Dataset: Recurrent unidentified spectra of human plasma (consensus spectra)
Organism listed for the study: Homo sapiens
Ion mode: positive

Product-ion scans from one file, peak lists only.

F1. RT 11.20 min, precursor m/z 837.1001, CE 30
70.066	4
84.081	22
86.097	4
129.103	100
130.106	5
175.034	4
209.092	3
213.087	6
226.119	25
227.122	4
240.135	4
244.130	14
249.108	5
257.198	4
344.128	3
355.161	3
377.203	8
415.165	2

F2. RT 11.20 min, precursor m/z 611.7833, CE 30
70.066	13
84.045	24
101.071	25
102.055	12
130.050	14
148.061	44
173.129	70
201.124	100
233.128	17
241.082	12
258.109	21
259.093	26
261.124	17
272.161	23
276.119	14
332.161	18
460.219	12
575.246	16

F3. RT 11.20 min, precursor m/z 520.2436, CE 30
70.065	12
84.045	19
84.081	15
86.097	100
101.071	8
102.055	15
110.072	41
129.102	29
166.061	33
223.155	23
234.124	27
251.150	62
264.269	46
267.109	12
280.264	9
282.279	8
380.192	15
502.498	42

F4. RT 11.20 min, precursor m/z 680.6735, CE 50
70.065	72
84.045	21
84.081	58
86.097	51
101.071	18
102.055	10
110.072	100
129.102	59
166.061	26
178.134	18
183.150	15
223.156	13
234.124	20
240.134	10
251.151	43
267.109	15
362.183	10
380.193	19

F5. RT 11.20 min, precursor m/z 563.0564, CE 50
70.063	63
84.042	6
84.079	37
86.095	85
101.069	5
110.070	27
120.079	8
129.100	100
130.104	7
131.116	13
140.080	6
155.080	12
175.033	22
175.117	5
226.154	11
253.092	7
255.144	14
383.192	6

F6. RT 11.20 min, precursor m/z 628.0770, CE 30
56.049	5
70.065	17
84.044	9
84.081	21
86.096	31
102.055	25
104.053	9
110.071	7
129.102	100
130.050	5
130.105	5
148.060	10
213.087	11
226.118	20
240.134	6
244.129	13
249.108	10
377.203	9

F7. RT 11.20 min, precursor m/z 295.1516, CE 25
80.948	3
84.960	1
90.977	3
95.086	1
107.049	1
120.081	2
137.003	1
150.077	33
175.034	5
209.078	23
231.031	1
231.899	1
237.110	8
249.110	2
249.908	1
272.995	2
277.216	1
295.151	100

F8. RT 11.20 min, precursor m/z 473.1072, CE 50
62.981	4
70.064	3
175.033	100
176.037	4
251.092	6
269.103	5

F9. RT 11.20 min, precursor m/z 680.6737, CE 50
70.066	76
84.045	22
84.081	59
86.097	53
101.072	19
102.055	10
110.072	100
129.103	58
166.062	25
178.135	18
183.150	15
187.072	8
223.156	12
234.124	18
240.135	9
251.151	37
267.109	12
380.193	14

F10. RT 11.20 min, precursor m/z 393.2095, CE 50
216.088	2
240.088	2
393.209	100

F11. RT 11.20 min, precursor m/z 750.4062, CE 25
86.094	7
131.115	4
175.032	6
242.148	8
299.169	3
370.207	4
516.247	4
609.862	4
611.386	5
670.025	5
670.358	5
707.339	5
713.045	4
744.402	6
744.734	7
745.068	5
745.401	3
750.405	100

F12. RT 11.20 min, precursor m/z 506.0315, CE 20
86.096	4
129.102	4
147.076	2
159.091	8
175.118	3
288.203	5
401.287	4
416.231	3
449.914	4
459.246	16
459.914	5
488.256	4
488.319	7
501.529	9
501.779	10
502.030	6
502.280	3
506.031	100

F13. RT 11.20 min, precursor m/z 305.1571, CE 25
175.034	2
253.880	1
305.157	100

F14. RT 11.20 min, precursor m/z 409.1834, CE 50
56.964	21
70.064	7
84.959	5
100.990	5
119.001	21
137.012	16
145.017	7
163.027	82
181.038	27
189.043	29
207.053	100
208.057	4
225.064	3
231.054	4
233.069	60
251.080	50
277.095	25
321.122	7

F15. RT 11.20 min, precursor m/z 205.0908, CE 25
56.965	3
60.044	7
84.960	3
114.971	5
132.982	1
139.052	6
144.992	1
146.060	1
149.023	2
152.059	1
161.065	28
163.003	3
163.028	2
176.972	2
183.078	57
188.071	2
189.044	2
205.091	100

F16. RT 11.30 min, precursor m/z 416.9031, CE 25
84.045	17
84.081	30
86.097	100
101.071	7
102.055	24
110.071	9
129.102	97
132.102	33
240.134	29
251.150	6
260.197	11
296.166	9
310.164	14
352.708	11
366.705	6
389.240	6
411.229	10
416.903	26

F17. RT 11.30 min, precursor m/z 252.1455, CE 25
208.119	3
252.145	100

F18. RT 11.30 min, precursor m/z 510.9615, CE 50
70.064	33
84.080	9
86.095	3
110.070	10
112.086	5
120.080	100
121.083	8
129.101	16
174.118	3
175.033	3
226.154	5
227.113	5
235.118	4
237.134	4
254.160	5
356.183	3
373.209	7
391.220	11

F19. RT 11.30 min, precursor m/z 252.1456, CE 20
252.145	100

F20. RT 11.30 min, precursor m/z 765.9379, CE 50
70.064	100
84.079	15
86.095	10
110.070	37
112.086	23
115.085	8
120.079	31
129.101	29
157.107	5
166.060	7
175.033	7
195.112	5
226.154	14
235.118	20
237.133	14
257.139	7
285.134	7
414.192	5

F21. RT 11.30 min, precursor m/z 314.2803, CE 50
55.054	21
56.965	2
57.070	3
71.086	18
82.065	4
83.049	2
83.086	11
84.960	4
85.065	4
88.112	12
100.076	3
100.112	100
101.115	4
111.044	2
152.143	4
170.154	81
171.157	5
198.149	7

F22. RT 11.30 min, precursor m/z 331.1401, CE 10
128.081	1
211.119	2
289.927	1
290.922	1
308.899	1
313.273	1
331.140	100

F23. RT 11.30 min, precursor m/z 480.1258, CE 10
175.033	1
400.168	1
435.026	4
458.043	1
480.125	100

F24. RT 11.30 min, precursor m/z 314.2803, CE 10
313.274	3
314.280	100

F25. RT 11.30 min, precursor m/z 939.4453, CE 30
86.094	16
102.053	26
110.069	100
120.079	9
127.048	13
145.059	15
199.070	11
235.117	10
256.091	22
274.102	12
400.145	19
416.224	15
418.155	17
503.245	15
513.229	12
515.768	11
563.292	18
575.292	10

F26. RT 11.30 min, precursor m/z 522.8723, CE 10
60.044	1
102.054	1
104.052	1
130.049	1
394.168	1
519.469	2
519.674	1
519.869	1
522.872	100

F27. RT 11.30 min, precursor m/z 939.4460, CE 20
80.946	2
110.070	3
256.091	3
361.134	2
416.224	2
418.156	3
503.246	3
513.229	5
515.769	5
531.240	5
563.293	5
584.298	8
584.800	5
893.903	8
894.403	6
894.905	2
934.110	2
939.446	100

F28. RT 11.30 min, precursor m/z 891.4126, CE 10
204.087	1
274.092	2
292.103	2
481.160	1
691.296	4
891.412	100

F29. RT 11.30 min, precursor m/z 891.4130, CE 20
166.054	5
186.076	4
274.092	5
277.086	5
295.096	10
397.208	8
406.128	4
424.138	4
481.160	22
526.250	9
579.313	4
597.324	16
627.298	5
673.285	4
691.296	100
692.299	12
726.366	11
891.412	36

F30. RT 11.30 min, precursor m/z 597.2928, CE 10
243.134	1
437.182	1
445.241	1
454.248	1
481.716	4
482.218	2
510.790	1
511.292	1
519.795	1
520.297	1
525.231	1
566.224	1
585.619	1
591.289	16
591.623	15
591.957	9
592.291	3
597.293	100
